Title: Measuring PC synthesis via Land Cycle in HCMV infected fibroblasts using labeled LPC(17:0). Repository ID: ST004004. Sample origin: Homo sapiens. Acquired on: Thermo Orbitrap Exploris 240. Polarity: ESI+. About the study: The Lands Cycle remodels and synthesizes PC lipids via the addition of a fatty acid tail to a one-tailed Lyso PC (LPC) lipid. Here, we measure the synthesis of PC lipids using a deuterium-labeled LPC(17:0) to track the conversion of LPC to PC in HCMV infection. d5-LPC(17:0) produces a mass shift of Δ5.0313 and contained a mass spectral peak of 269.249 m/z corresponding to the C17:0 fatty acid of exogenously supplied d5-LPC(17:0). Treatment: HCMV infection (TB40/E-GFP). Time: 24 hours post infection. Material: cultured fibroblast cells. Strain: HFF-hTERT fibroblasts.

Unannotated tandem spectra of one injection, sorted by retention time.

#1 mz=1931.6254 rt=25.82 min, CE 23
mz,intensity
154.5452,93
164.6458,79
220.4063,100
229.5825,95
313.2426,99
365.7063,88
514.6218,90
614.6441,92
670.4448,86

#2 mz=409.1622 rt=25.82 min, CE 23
mz,intensity
51.7284,22
52.2096,20
75.1944,25
89.3404,25
90.1214,21
140.4733,24
159.3136,20
163.3520,23
172.1192,23
276.3778,24
409.1620,100

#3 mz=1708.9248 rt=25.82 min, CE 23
mz,intensity
160.6940,56
162.6701,51
188.1726,58
202.0656,100
240.6454,63
242.7696,61
264.3844,55
301.3236,58
358.0820,65
457.8180,55
546.8443,72
589.7560,64
729.7915,70
951.7275,71
1359.4327,70

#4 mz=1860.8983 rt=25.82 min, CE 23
mz,intensity
197.0188,79
221.5049,75
287.0348,79
394.3863,83
444.0424,94
977.5608,100
1001.4070,86

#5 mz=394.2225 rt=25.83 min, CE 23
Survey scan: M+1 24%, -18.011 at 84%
mz,intensity
72.8943,86
96.1225,99
124.0043,83
165.9471,80
233.2556,95
241.0246,100
342.0078,96

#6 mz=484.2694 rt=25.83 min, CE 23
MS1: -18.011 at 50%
mz,intensity
52.9096,39
178.8632,44
214.7784,42
232.1516,40
305.2017,39
460.7735,42
484.2743,100

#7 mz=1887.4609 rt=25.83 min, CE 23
mz,intensity
178.9536,82
190.3061,79
285.1634,88
419.1662,77
760.4696,94
1331.6353,100

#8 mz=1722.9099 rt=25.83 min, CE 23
mz,intensity
163.8719,100
396.1008,89
448.1146,86
961.3630,93
1128.8508,85
1141.4384,98
1418.6028,98

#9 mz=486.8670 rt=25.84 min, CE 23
mz,intensity
101.0835,90
158.9761,87
162.1058,100
213.9043,90

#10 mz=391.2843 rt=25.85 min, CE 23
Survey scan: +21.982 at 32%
mz,intensity
55.9257,46
130.9356,52
135.8981,42
138.0501,46
142.0610,49
149.1418,46
182.0518,45
202.0889,100
228.9400,67

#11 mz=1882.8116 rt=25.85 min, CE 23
mz,intensity
212.6753,98
256.8327,100
281.6151,86
307.5238,100
345.2176,88
1142.4130,92

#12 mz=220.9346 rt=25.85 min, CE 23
mz,intensity
90.9766,100
151.9085,17
175.2147,17
202.0889,33

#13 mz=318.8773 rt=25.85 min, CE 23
mz,intensity
51.8120,56
62.1603,70
65.0059,52
66.6726,55
69.5400,60
73.3199,62
75.6145,62
140.3492,72
183.5018,61
202.0656,100
207.5620,66
215.1326,60

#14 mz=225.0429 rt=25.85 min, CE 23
mz,intensity
202.0655,76
211.0427,45
211.1073,41
225.0423,100

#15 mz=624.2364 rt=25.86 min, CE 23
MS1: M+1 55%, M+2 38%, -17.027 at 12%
mz,intensity
90.9919,84
94.9902,73
154.0318,64
172.9025,64
231.8761,68
295.1023,100
302.2435,64
319.3333,62
369.1226,77
380.0759,82
475.0736,79

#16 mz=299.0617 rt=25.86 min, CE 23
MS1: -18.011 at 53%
mz,intensity
159.0915,53
299.0622,100

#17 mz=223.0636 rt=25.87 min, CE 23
mz,intensity
189.1468,15
223.0639,100

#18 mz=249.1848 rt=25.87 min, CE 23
mz,intensity
92.9065,24
111.1217,25
163.9111,24
242.8388,21
249.1843,100

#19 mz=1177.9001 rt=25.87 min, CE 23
mz,intensity
232.9843,84
238.8511,84
296.6754,100
861.5829,92

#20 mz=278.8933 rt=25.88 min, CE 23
mz,intensity
82.8762,85
116.9293,100
126.0937,75

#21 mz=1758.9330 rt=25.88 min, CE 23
mz,intensity
153.4905,83
159.2438,77
177.6010,86
180.7490,76
193.2294,100
224.1910,85
306.1246,88
334.3129,91
337.2689,92
356.7614,80
734.8555,85
969.5742,83

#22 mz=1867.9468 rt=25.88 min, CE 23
mz,intensity
172.7212,52
193.2583,60
202.0888,100
374.6577,55
430.2386,56
466.4682,54
1494.1982,61

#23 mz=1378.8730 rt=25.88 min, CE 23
mz,intensity
180.8951,87
262.8348,76
303.9557,91
460.1315,80
548.8811,95
807.5639,100

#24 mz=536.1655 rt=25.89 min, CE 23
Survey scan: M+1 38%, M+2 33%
mz,intensity
63.0955,20
79.8871,20
215.2718,22
281.0517,41
299.0619,100
415.0359,39
503.1090,33

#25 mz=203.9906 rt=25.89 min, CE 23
mz,intensity
48.5524,11
50.2155,13
90.4499,13
128.4696,13
163.3795,12
182.0900,12
195.6237,12
203.9904,100

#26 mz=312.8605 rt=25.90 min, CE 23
mz,intensity
117.0079,16
182.9023,100
251.1160,20
290.8702,21
299.0611,41
312.8586,33

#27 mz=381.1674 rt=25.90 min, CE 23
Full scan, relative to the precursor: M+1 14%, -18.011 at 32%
mz,intensity
55.9196,6
139.8613,5
232.2740,7
256.1377,5
312.8604,10
323.2146,8
381.1674,100

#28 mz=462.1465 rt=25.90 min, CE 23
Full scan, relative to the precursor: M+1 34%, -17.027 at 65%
mz,intensity
156.8860,90
191.0160,79
333.4052,100
439.8301,78

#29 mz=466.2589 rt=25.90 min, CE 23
mz,intensity
50.9393,80
60.0651,100
72.9928,79
183.8534,78
234.9328,72

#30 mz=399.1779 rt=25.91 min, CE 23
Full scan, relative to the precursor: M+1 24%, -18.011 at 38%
mz,intensity
106.0764,2
133.9470,2
134.9652,2
399.1778,100
